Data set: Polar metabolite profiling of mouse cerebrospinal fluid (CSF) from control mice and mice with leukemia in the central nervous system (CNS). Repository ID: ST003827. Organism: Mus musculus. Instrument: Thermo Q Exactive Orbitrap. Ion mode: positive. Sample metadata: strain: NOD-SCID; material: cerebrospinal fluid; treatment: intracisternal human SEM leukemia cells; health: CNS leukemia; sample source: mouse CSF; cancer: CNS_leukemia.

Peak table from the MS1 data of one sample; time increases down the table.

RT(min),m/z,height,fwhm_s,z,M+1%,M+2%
9.40,396.149,3.1e5,13,-,-,-
9.40,126.066,2.6e5,16,-,-,-
9.40,299.123,2.4e5,13,-,-,-
9.40,143.048,2.1e5,8,-,-,-
9.42,170.045,1.4e6,17,-,-,-
9.42,100.112,8.5e5,532,-,-,-
9.42,100.087,4.9e5,35,-,-,-
9.42,298.091,4.0e5,18,-,-,-
9.42,169.061,3.4e5,21,-,-,-
9.42,144.076,2.8e5,21,-,-,-
9.42,370.076,2.2e5,18,-,-,-
9.42,116.034,2.2e5,8,-,-,-
9.45,363.091,2.3e6,24,-,-,-
9.45,176.103,2.1e6,14,-,-,-
9.45,294.117,5.3e5,32,-,-,-
9.45,408.149,4.3e5,22,-,-,-
9.45,219.134,3.3e5,10,-,-,-
9.45,170.081,3.3e5,41,-,-,-
9.45,281.061,2.7e5,8,-,-,-
9.45,177.039,2.6e5,10,-,-,-
9.45,152.082,2.5e5,13,-,-,-
9.45,257.113,2.5e5,11,-,-,-
9.48,127.039,1.1e6,19,-,-,-
9.48,187.071,7.4e5,32,-,-,-
9.48,223.092,6.5e5,14,-,-,-
9.48,188.091,6.1e5,29,-,-,-
9.48,319.149,4.5e5,10,-,-,-
9.48,162.067,3.0e5,11,-,-,-
9.48,209.055,2.3e5,8,-,-,-
9.50,162.083,5.8e5,14,-,-,-
9.50,327.070,5.2e5,32,-,-,-
9.50,162.081,4.6e5,10,-,-,-
9.50,369.053,3.5e5,41,-,-,-
9.50,124.063,3.5e5,59,-,-,-
9.50,97.028,3.2e5,11,-,-,-
9.50,442.097,3.0e5,21,-,-,-
9.50,287.123,2.5e5,10,-,-,-
9.50,431.383,2.2e5,16,-,-,-
9.53,96.044,1.6e6,14,-,-,-
9.53,393.102,1.5e6,35,-,-,-
9.53,342.102,9.8e5,22,-,-,-
9.53,291.081,7.9e5,21,-,-,-
9.53,370.145,7.7e5,11,-,-,-
9.53,89.071,7.3e5,254,-,-,-
9.53,145.049,7.2e5,18,-,-,-
9.53,248.123,7.2e5,19,-,-,-
9.53,115.039,6.8e5,16,-,-,-
9.53,98.096,6.1e5,469,-,-,-
9.53,237.107,5.2e5,30,-,-,-
9.53,140.070,4.0e5,30,-,-,-
9.53,204.134,2.9e5,11,-,-,-
9.53,113.034,2.8e5,10,-,-,-
9.53,163.073,2.7e5,6,-,-,-
9.53,320.108,2.5e5,11,-,-,-
9.53,213.048,1.9e5,10,-,-,-
9.56,210.087,5.9e5,16,-,-,-
9.56,285.069,4.3e5,14,-,-,-
9.56,302.050,3.2e5,11,-,-,-
9.56,197.055,3.1e5,10,-,-,-
9.58,236.124,9.5e5,14,-,-,-
9.58,188.055,6.9e5,26,-,-,-
9.58,145.060,5.7e5,14,-,-,-
9.58,247.044,5.3e5,13,-,-,-
9.58,426.160,5.2e5,24,-,-,-
9.58,300.070,3.5e5,38,-,-,-
9.58,262.102,3.5e5,37,-,-,-
9.58,364.095,3.5e5,16,-,-,-
9.58,172.116,3.3e5,64,-,-,-
9.58,254.065,3.2e5,37,-,-,-
9.58,414.123,2.9e5,18,-,-,-
9.58,331.065,2.6e5,18,-,-,-
9.58,398.165,2.4e5,29,-,-,-
9.58,72.044,2.3e5,22,-,-,-
9.58,179.045,2.1e5,8,-,-,-
9.61,298.112,2.1e6,29,-,-,-
9.61,229.081,8.6e5,18,-,-,-
9.61,267.097,8.5e5,21,-,-,-
9.61,334.112,6.9e5,33,-,-,-
9.61,239.066,6.8e5,48,-,-,-
9.61,160.108,6.4e5,29,-,-,-
9.61,205.118,4.8e5,18,-,-,-
9.61,346.112,4.5e5,51,-,-,-
9.61,376.123,4.3e5,33,-,-,-
9.61,338.144,3.8e5,10,-,-,-
9.61,301.066,3.6e5,10,-,-,-
9.61,398.128,3.1e5,49,-,-,-
9.61,302.097,3.0e5,19,-,-,-
9.61,251.123,3.0e5,14,-,-,-
9.61,231.061,2.9e5,8,-,-,-
9.61,120.044,2.9e5,11,-,-,-
9.61,315.118,2.7e5,33,-,-,-
9.61,125.107,2.7e5,61,-,-,-
9.61,313.102,2.6e5,35,-,-,-
9.61,283.092,2.5e5,26,-,-,-
9.61,345.129,2.2e5,13,-,-,-
9.61,353.118,2.0e5,21,-,-,-
9.64,399.143,1.1e6,19,-,-,-
9.64,208.081,9.9e5,26,-,-,-
9.64,339.102,3.8e5,43,-,-,-
9.64,351.139,2.7e5,21,-,-,-
9.64,299.087,2.6e5,6,-,-,-
9.64,312.128,2.3e5,45,-,-,-
9.64,468.134,2.2e5,16,-,-,-
9.66,238.092,2.3e6,80,-,-,-
9.66,370.133,5.2e5,45,-,-,-
9.66,403.084,5.0e5,29,-,-,-
9.66,440.139,3.0e5,22,-,-,-
9.66,379.134,2.8e5,27,-,-,-
9.66,324.128,2.6e5,26,-,-,-
9.66,112.087,2.6e5,45,-,-,-
9.66,131.034,2.2e5,22,-,-,-
9.69,342.138,1.5e6,8,-,-,-
9.69,438.123,6.3e5,30,-,-,-
9.69,340.086,6.1e5,27,-,-,-
9.69,266.123,4.5e5,19,-,-,-
9.69,306.118,2.7e5,24,-,-,-
9.69,272.087,2.5e5,16,-,-,-
9.69,207.097,2.4e5,8,-,-,-
9.69,376.134,2.4e5,19,-,-,-
9.69,206.092,2.3e5,16,-,-,-
9.72,290.097,2.3e6,14,1,13,-
9.72,76.039,1.9e6,14,-,-,-
9.72,219.097,1.8e6,11,-,-,-
9.72,150.076,9.7e5,16,-,-,-
9.72,375.091,8.3e5,41,-,-,-
9.72,263.123,6.4e5,10,-,-,-
9.72,316.064,6.0e5,29,-,-,-
9.72,359.107,5.9e5,40,-,-,-
9.72,433.095,5.2e5,37,-,-,-
9.72,88.039,3.7e5,13,-,-,-
9.72,429.062,3.0e5,18,-,-,-
9.72,212.103,2.9e5,35,-,-,-
9.72,343.113,2.5e5,14,-,-,-
9.74,118.061,1.7e6,13,-,-,-
9.74,110.057,1.4e6,13,-,-,-
9.74,318.081,1.1e6,30,-,-,-
9.74,175.071,9.3e5,14,-,-,-
9.74,252.072,5.3e5,13,-,-,-
9.74,74.098,5.2e5,26,-,-,-
9.74,216.063,4.7e5,13,-,-,-
9.74,400.145,4.5e5,40,-,-,-
9.74,424.107,4.4e5,57,-,-,-
9.74,307.113,3.4e5,99,-,-,-
9.74,176.082,2.9e5,67,-,-,-
9.74,357.080,2.8e5,38,-,-,-
9.74,424.144,2.8e5,21,-,-,-
9.74,209.044,2.7e5,10,-,-,-
9.74,84.064,2.6e5,21,-,-,-
9.74,269.076,2.4e5,14,-,-,-
9.77,242.076,1.5e6,11,-,-,-
9.77,452.139,5.8e5,22,-,-,-
9.77,358.123,3.8e5,61,-,-,-
9.77,164.128,3.7e5,22,-,-,-
9.77,247.139,2.6e5,10,-,-,-
9.77,311.087,2.6e5,14,-,-,-
9.77,339.139,2.6e5,16,-,-,-
9.80,252.107,1.7e6,45,-,-,-
9.80,218.065,1.4e6,49,-,-,-
9.80,377.118,1.1e6,24,-,-,-
9.80,407.081,7.9e5,26,-,-,-
9.80,164.091,5.3e5,16,-,-,-
9.80,267.118,4.6e5,33,-,-,-
9.80,428.274,3.7e5,57,-,-,-
9.80,276.090,2.7e5,29,-,-,-
9.80,323.107,2.5e5,26,-,-,-
9.82,275.039,1.3e6,14,-,-,-
9.82,320.097,1.2e6,27,-,-,-
9.82,276.107,4.8e5,22,-,-,-
9.82,153.071,4.4e5,11,-,-,-
9.82,200.103,4.0e5,14,-,-,-
9.82,257.147,2.6e5,10,-,-,-
9.82,70.065,2.5e5,11,-,-,-
9.82,339.070,2.4e5,21,-,-,-
9.85,364.123,1.4e6,45,-,-,-
9.85,115.086,3.7e5,13,-,-,-
9.85,188.175,3.0e5,27,-,-,-
9.87,107.065,3.8e5,10,-,-,-
9.87,89.055,3.5e5,13,-,-,-
9.90,194.066,1.1e6,48,-,-,-
9.90,232.092,5.2e5,18,-,-,-
9.90,290.050,4.2e5,22,-,-,-
9.90,157.074,2.3e5,10,-,-,-
9.93,282.118,1.9e6,35,-,-,-
9.93,312.092,1.1e6,18,-,-,-
9.93,104.107,8.6e5,16,-,-,-
9.93,224.102,8.4e5,16,-,-,-
9.93,249.144,6.1e5,16,-,-,-
9.93,190.082,2.6e5,13,-,-,-
9.95,110.071,2.1e6,13,-,-,-
9.95,223.118,1.8e6,14,-,-,-
9.95,222.097,1.4e6,59,-,-,-
9.95,304.102,1.4e6,89,-,-,-
9.95,203.066,1.2e6,29,-,-,-
9.95,250.154,8.2e5,26,-,-,-
9.95,323.096,7.3e5,27,-,-,-
9.95,218.113,6.7e5,14,-,-,-
9.95,305.086,6.3e5,40,-,-,-
9.95,405.100,4.6e5,35,-,-,-
9.95,317.047,4.4e5,16,-,-,-
9.95,242.126,3.7e5,11,-,-,-
